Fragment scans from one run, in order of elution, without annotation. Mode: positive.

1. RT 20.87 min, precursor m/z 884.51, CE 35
866.50=100, 867.56=46, 848.57=20, 868.69=9, 849.57=7, 792.79=4, 757.46=4, 850.77=4, 828.91=4, 852.71=4, 394.20=2, 853.52=2, 865.19=2

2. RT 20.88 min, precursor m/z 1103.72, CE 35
665.35=100, 1043.51=34, 666.39=27, 1044.52=22, 1083.70=20, 647.37=16, 892.42=14, 485.38=13, 486.41=11, 607.30=9, 667.39=9, 648.43=9, 339.32=7, 1084.64=7, 893.42=6, 1085.70=6, 536.30=5, 859.60=5

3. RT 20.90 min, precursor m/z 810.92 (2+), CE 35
736.64=100, 680.10=60, 737.65=19, 1164.60=18, 788.18=15, 722.73=15, 666.14=15, 681.10=12, 1165.59=10, 1221.58=8, 1065.63=7, 793.33=6, 1222.71=5, 667.11=5, 1066.59=5, 1166.64=4, 727.84=4, 794.19=4

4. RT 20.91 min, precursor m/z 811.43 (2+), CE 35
736.64=100, 680.08=50, 737.60=19, 1164.64=19, 666.16=17, 681.04=16, 788.06=15, 722.47=9, 723.13=8, 1065.48=8, 793.71=8, 1221.60=8, 1165.56=7, 1222.69=5, 727.62=5, 1066.50=4, 994.54=4, 792.77=3

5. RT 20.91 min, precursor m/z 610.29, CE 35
448.26=100, 397.31=99, 577.35=26, 398.32=23, 449.31=21, 195.07=16, 436.29=13, 365.23=12, 368.23=11, 236.21=9, 578.34=8, 366.30=5, 396.27=5, 399.31=5, 174.23=4, 224.26=4, 450.42=3, 592.26=3

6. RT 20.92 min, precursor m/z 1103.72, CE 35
665.32=100, 666.38=27, 1043.45=27, 647.29=20, 1044.53=20, 892.45=17, 1083.65=17, 486.33=14, 485.32=13, 607.41=11, 1045.52=11, 1084.66=9, 893.44=8, 667.46=7, 608.31=7, 648.40=6, 487.28=6, 504.26=5

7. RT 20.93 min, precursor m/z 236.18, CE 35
86.04=100, 87.02=6

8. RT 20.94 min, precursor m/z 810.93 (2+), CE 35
736.67=100, 680.15=60, 1164.62=19, 737.55=19, 722.69=15, 665.87=12, 787.94=11, 1165.62=11, 681.09=11, 788.69=10, 1221.55=10, 666.57=10, 1065.46=9, 793.28=7, 727.66=7, 794.04=6, 1066.52=5, 1222.57=5

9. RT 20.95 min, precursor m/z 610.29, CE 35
397.28=100, 448.28=96, 577.28=24, 449.32=24, 398.31=20, 195.13=17, 436.15=14, 368.19=14, 365.29=11, 578.31=9, 236.13=7, 396.37=6, 366.35=4, 450.32=4, 592.36=4, 399.37=3, 437.26=3, 174.12=3

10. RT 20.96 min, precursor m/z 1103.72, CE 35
665.35=100, 666.30=37, 1043.41=27, 1083.67=22, 647.35=16, 1044.40=15, 1084.63=14, 486.32=12, 485.33=12, 607.33=10, 892.48=10, 648.37=9, 893.43=7, 339.25=7, 1045.49=7, 834.39=7, 667.31=6, 891.75=6

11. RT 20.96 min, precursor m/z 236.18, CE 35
86.03=100, 87.02=6

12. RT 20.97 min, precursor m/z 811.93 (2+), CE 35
736.67=100, 680.17=53, 788.18=21, 1164.59=19, 737.47=16, 722.61=14, 1165.55=14, 1065.49=9, 665.88=9, 681.12=8, 793.42=8, 1221.64=7, 738.07=6, 727.90=6, 1222.63=5, 789.24=5, 1066.48=5, 666.49=4

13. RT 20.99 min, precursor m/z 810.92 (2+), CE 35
736.46=100, 737.13=83, 679.96=63, 680.59=43, 1164.60=29, 666.13=27, 788.18=26, 722.60=21, 1165.63=16, 793.30=12, 1065.53=11, 723.55=11, 1221.61=10, 738.03=9, 728.28=8, 1222.55=7, 789.03=6, 1066.53=6

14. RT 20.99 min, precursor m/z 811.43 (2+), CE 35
737.08=100, 736.39=71, 680.54=50, 679.89=40, 1164.59=25, 666.11=22, 722.69=19, 1165.58=18, 787.92=16, 788.73=15, 1065.61=14, 1221.62=11, 793.60=11, 1066.68=9, 1222.65=8, 723.43=6, 792.98=6, 738.16=5

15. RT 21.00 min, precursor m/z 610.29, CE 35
397.27=100, 448.21=93, 577.36=25, 449.34=24, 398.36=23, 195.05=18, 365.27=16, 436.26=14, 368.36=10, 236.16=8, 578.41=7, 399.31=6, 592.37=5, 593.38=5, 450.39=4, 366.41=4, 437.22=3, 413.32=3

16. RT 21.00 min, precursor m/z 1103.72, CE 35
665.36=100, 666.41=38, 1043.36=30, 1083.71=25, 647.32=20, 486.28=15, 1044.43=15, 1084.62=14, 485.33=13, 607.38=12, 892.44=11, 1045.52=9, 667.47=9, 339.28=8, 648.38=7, 893.32=7, 891.81=6, 664.73=5

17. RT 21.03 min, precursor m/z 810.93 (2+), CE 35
737.14=100, 736.37=90, 679.86=57, 680.59=56, 1164.65=30, 788.14=25, 666.16=23, 722.77=19, 1065.56=16, 1165.61=15, 1221.74=13, 793.64=12, 727.81=10, 738.10=7, 308.35=7, 994.54=6, 1066.56=6, 667.16=6

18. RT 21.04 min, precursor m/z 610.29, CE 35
397.29=100, 448.24=83, 398.29=25, 577.30=25, 449.35=20, 195.16=16, 368.28=11, 365.30=11, 436.34=10, 578.32=7, 236.21=6, 399.28=5, 592.22=5, 450.36=4, 396.26=4, 366.34=4, 369.32=3, 434.12=3

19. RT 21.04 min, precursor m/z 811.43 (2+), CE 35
736.70=100, 680.08=54, 737.56=20, 1164.55=16, 788.13=14, 666.16=13, 681.07=13, 1165.60=9, 723.16=8, 1221.62=8, 793.28=8, 1065.56=8, 722.35=6, 794.30=5, 1222.50=4, 727.65=4, 1066.53=4, 994.59=4

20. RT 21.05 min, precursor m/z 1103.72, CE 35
665.35=100, 666.32=37, 1043.45=31, 1083.62=25, 647.41=23, 1044.49=19, 892.46=18, 486.27=16, 1084.63=13, 485.25=13, 607.46=12, 667.33=10, 834.64=9, 339.33=7, 1045.60=6, 648.41=6, 859.55=6, 893.41=5

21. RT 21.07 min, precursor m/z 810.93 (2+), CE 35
736.62=100, 680.11=66, 737.57=20, 666.09=19, 1164.57=16, 722.67=14, 681.03=14, 787.95=11, 727.74=10, 1221.68=9, 1165.48=9, 788.68=8, 793.20=6, 994.42=6, 1222.63=6, 1065.44=6, 1066.54=5, 793.87=4

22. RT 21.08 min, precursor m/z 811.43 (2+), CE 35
737.08=100, 736.41=80, 680.13=79, 788.26=35, 666.15=29, 1164.59=24, 722.58=20, 681.12=18, 1165.60=16, 1065.51=13, 1221.56=12, 1222.55=11, 738.02=11, 793.63=10, 723.60=7, 727.61=6, 792.72=6, 1166.63=6

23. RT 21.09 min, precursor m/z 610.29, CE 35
397.22=100, 448.30=93, 398.26=24, 449.30=24, 577.35=24, 195.20=14, 436.29=13, 368.24=11, 365.27=10, 578.31=7, 236.29=7, 366.36=4, 399.34=4, 450.38=3, 591.35=3, 437.33=3, 592.37=3, 369.33=3

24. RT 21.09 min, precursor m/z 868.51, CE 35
850.56=100, 851.55=42, 852.55=12, 793.42=3, 792.70=3, 848.30=2, 844.54=2, 671.26=2

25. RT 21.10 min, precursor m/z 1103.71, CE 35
665.36=100, 1043.49=32, 666.36=30, 1083.61=18, 607.29=16, 647.36=14, 1044.52=12, 485.41=12, 1084.69=12, 892.46=11, 648.31=10, 486.42=9, 834.48=9, 1045.67=8, 667.38=6, 893.51=6, 632.36=5, 1085.69=5

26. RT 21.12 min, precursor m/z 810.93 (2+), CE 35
736.62=100, 680.60=33, 679.79=32, 722.68=22, 1164.56=21, 788.13=18, 737.56=17, 666.11=15, 1221.61=10, 1065.54=9, 1165.55=9, 727.70=8, 667.04=7, 793.73=6, 994.50=5, 789.09=5, 1222.61=5, 792.86=4

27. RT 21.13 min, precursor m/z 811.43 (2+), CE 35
736.62=100, 680.14=60, 737.59=21, 1164.56=21, 788.20=19, 681.07=13, 666.17=13, 722.45=13, 1165.53=12, 723.20=10, 793.32=9, 1221.55=8, 1065.46=7, 789.15=6, 727.78=6, 1066.59=5, 1222.68=5, 994.52=5

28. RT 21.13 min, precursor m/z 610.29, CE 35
448.26=100, 397.30=93, 398.43=23, 449.26=22, 577.33=21, 195.09=18, 436.17=14, 365.22=12, 368.25=11, 578.39=9, 236.15=8, 366.33=5, 396.29=5, 591.28=4, 224.27=3, 592.27=3, 434.23=3, 593.41=3

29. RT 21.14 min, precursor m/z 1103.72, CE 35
665.34=100, 666.36=38, 1043.37=28, 647.40=22, 1083.69=21, 1044.47=16, 892.39=12, 485.53=12, 1084.67=11, 486.47=11, 607.31=11, 893.38=8, 667.31=8, 648.49=7, 339.22=6, 1045.65=6, 632.25=5, 834.49=5

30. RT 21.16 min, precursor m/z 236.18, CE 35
86.09=100, 87.18=7

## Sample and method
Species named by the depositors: Solanum melongena
MS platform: LTQ-FT (Thermo Fisher Scientific)
Run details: organism: Solanum melongena; tissue: flesh of fruit; cultivar: Senryounigou
Title: Comparison of metabolites among eggplant fruit tissues
Repository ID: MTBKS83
